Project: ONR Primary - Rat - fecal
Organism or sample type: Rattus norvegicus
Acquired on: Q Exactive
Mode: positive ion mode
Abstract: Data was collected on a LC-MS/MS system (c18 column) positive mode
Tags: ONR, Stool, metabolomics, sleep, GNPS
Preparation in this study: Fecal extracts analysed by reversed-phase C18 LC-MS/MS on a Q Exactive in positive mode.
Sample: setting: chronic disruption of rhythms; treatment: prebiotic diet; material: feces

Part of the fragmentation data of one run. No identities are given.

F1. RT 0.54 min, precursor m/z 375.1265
msms = [(84.081, 6.73), (86.097, 10.24), (129.103, 10.61), (130.087, 5.59), (359.011, 5.73), (375.127, 100.00)]

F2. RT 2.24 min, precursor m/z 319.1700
msms = [(70.066, 13.48), (86.097, 6.58), (127.087, 5.79), (219.114, 33.57), (319.166, 100.00)]

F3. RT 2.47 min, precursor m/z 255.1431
msms = [(72.937, 4.32), (83.022, 5.85), (84.960, 4.63), (92.115, 3.75), (101.029, 3.78), (158.927, 4.58), (167.078, 4.18), (195.110, 19.19), (204.934, 4.95), (232.929, 18.59), (255.143, 100.00)]

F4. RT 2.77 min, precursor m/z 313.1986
msms = [(60.980, 3.20), (76.041, 3.23), (84.960, 8.03), (86.096, 3.36), (119.957, 4.25), (174.900, 4.84), (192.911, 16.54), (203.233, 3.85), (210.922, 6.17), (220.907, 5.66), (238.916, 4.73), (248.901, 32.98), (266.912, 15.76), (295.207, 6.28), (313.197, 100.00)]

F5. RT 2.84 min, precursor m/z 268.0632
msms = [(70.958, 9.05), (71.079, 5.63), (72.938, 27.39), (88.969, 9.47), (90.948, 13.24), (103.043, 6.48), (122.122, 6.09), (125.992, 6.81), (165.103, 31.84), (194.793, 7.18), (207.100, 68.02), (208.106, 14.62), (221.120, 8.68), (227.038, 11.55), (245.048, 100.00), (249.114, 10.09), (263.059, 14.36), (268.064, 12.38)]

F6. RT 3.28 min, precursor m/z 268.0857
msms = [(79.999, 4.58), (81.070, 4.66), (113.973, 4.43), (122.143, 4.84), (171.032, 5.66), (185.934, 4.98), (189.045, 4.97), (207.102, 8.78), (209.048, 4.01), (227.059, 56.59), (245.070, 100.00), (263.082, 30.05)]

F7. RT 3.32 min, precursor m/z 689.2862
msms = [(70.065, 5.09), (92.033, 5.97), (128.899, 5.62), (164.915, 6.13), (180.102, 21.41), (196.115, 5.74), (285.160, 6.34), (299.140, 9.59), (329.151, 8.51), (343.165, 33.59), (344.173, 100.00), (357.058, 7.24), (466.234, 25.59), (591.321, 47.63)]

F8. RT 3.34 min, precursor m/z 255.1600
msms = [(62.975, 35.37), (84.960, 70.74), (91.055, 65.06), (91.911, 53.65), (93.070, 61.90), (133.102, 85.84), (135.117, 59.02), (145.101, 76.96), (147.117, 64.97), (159.117, 91.43), (173.133, 86.25), (185.133, 66.64), (222.944, 60.32), (232.928, 98.11), (250.939, 100.00)]

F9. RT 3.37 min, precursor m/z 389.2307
msms = [(91.913, 4.45), (134.097, 6.92), (173.204, 4.53), (181.120, 4.33), (371.221, 15.04), (389.235, 100.00)]

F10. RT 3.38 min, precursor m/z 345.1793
msms = [(178.084, 5.24), (190.084, 20.87), (202.084, 8.69), (327.168, 100.00), (327.204, 4.32), (328.172, 4.13), (345.179, 62.99)]

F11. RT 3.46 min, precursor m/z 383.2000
msms = [(52.020, 5.61), (53.903, 6.01), (63.029, 5.92), (95.086, 7.10), (180.102, 15.44), (182.081, 8.87), (226.046, 59.18), (383.205, 100.00)]

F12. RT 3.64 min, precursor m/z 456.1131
msms = [(74.037, 5.82), (121.893, 6.77), (176.081, 6.59), (318.967, 7.69), (330.182, 40.06), (356.111, 6.96), (369.083, 100.00), (387.094, 38.33), (405.106, 9.94)]

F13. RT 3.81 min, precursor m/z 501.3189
msms = [(117.926, 1.00), (124.979, 1.13), (133.102, 1.14), (180.102, 16.65), (501.323, 100.00)]

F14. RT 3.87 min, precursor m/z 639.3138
msms = [(212.066, 68.95), (224.066, 90.92), (345.156, 100.00), (346.157, 10.10), (389.146, 53.56), (470.239, 18.99), (514.229, 38.23), (515.232, 9.99), (639.316, 8.51)]

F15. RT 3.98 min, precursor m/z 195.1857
msms = [(71.952, 7.78), (72.938, 15.64), (90.948, 4.86), (113.964, 100.00), (130.989, 4.06), (131.974, 49.10), (135.044, 8.98), (195.186, 64.84)]

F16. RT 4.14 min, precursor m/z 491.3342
msms = [(76.072, 2.65), (91.914, 3.80), (121.101, 4.61), (203.107, 5.34), (208.754, 3.62), (292.925, 3.06), (302.363, 3.12), (445.293, 4.01), (491.335, 100.00)]

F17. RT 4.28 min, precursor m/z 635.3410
msms = [(148.073, 17.69), (202.084, 45.90), (204.064, 13.43), (206.079, 17.59), (327.168, 14.07), (331.163, 100.00), (332.166, 11.71)]

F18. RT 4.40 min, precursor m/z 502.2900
msms = [(61.923, 1.21), (92.906, 1.59), (121.101, 1.73), (318.028, 1.70), (437.279, 1.56), (502.296, 100.00)]

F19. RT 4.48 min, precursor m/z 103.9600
msms = [(58.066, 14.26), (62.930, 100.00), (84.960, 6.88)]

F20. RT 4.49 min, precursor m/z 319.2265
msms = [(81.070, 14.51), (93.070, 6.67), (109.101, 20.48), (121.102, 12.30), (123.117, 10.99), (133.102, 11.63), (147.117, 14.81), (151.112, 29.10), (159.117, 6.57), (163.112, 12.51), (173.133, 7.09), (199.149, 6.34), (255.211, 46.97), (256.214, 13.78), (273.221, 100.00), (274.225, 6.97), (301.216, 35.16), (319.225, 75.05)]

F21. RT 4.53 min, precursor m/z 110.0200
msms = [(67.055, 7.42), (77.999, 12.32), (87.004, 100.00), (88.004, 4.08), (96.009, 9.70)]

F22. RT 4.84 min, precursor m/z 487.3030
msms = [(51.906, 5.42), (95.085, 7.92), (107.086, 10.61), (109.101, 8.69), (273.275, 7.20), (427.245, 8.04), (461.250, 6.20), (487.301, 100.00)]

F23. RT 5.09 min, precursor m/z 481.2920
msms = [(75.027, 28.12), (92.053, 2.19), (125.097, 1.69), (128.967, 1.93), (173.131, 1.79), (203.053, 2.07), (233.296, 1.80), (297.145, 3.50), (337.250, 1.72), (343.372, 1.69), (446.310, 3.89), (481.292, 100.00)]

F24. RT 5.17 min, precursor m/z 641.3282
msms = [(212.066, 37.99), (224.066, 100.00), (225.070, 4.50), (315.168, 17.97), (337.150, 62.60), (338.154, 4.66), (349.151, 10.13)]

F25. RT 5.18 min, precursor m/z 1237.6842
msms = [(148.074, 20.97), (202.084, 66.46), (212.066, 22.42), (224.066, 92.04), (315.168, 100.00), (316.171, 10.16), (327.168, 15.44), (337.150, 59.57), (349.151, 8.37), (641.326, 7.68)]

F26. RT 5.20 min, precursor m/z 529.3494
msms = [(108.864, 5.37), (411.198, 10.35), (414.792, 5.66), (429.210, 10.16), (432.727, 5.18), (447.221, 9.03), (529.354, 100.00)]

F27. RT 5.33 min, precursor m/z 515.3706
msms = [(113.870, 3.70), (210.235, 4.40), (333.223, 5.08), (447.242, 5.55), (493.582, 4.30), (515.377, 100.00)]

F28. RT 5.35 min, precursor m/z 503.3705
msms = [(65.038, 41.91), (74.100, 39.18), (98.968, 47.96), (135.117, 45.88), (149.097, 47.34), (160.938, 46.41), (180.139, 43.15), (234.262, 50.66), (435.250, 100.00)]

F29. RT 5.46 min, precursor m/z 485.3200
msms = [(57.078, 40.63), (437.703, 47.80), (445.206, 100.00), (451.001, 55.35)]

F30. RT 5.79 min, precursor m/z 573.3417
msms = [(146.058, 17.24), (148.073, 17.49), (202.084, 100.00), (315.168, 57.71), (327.168, 21.88)]
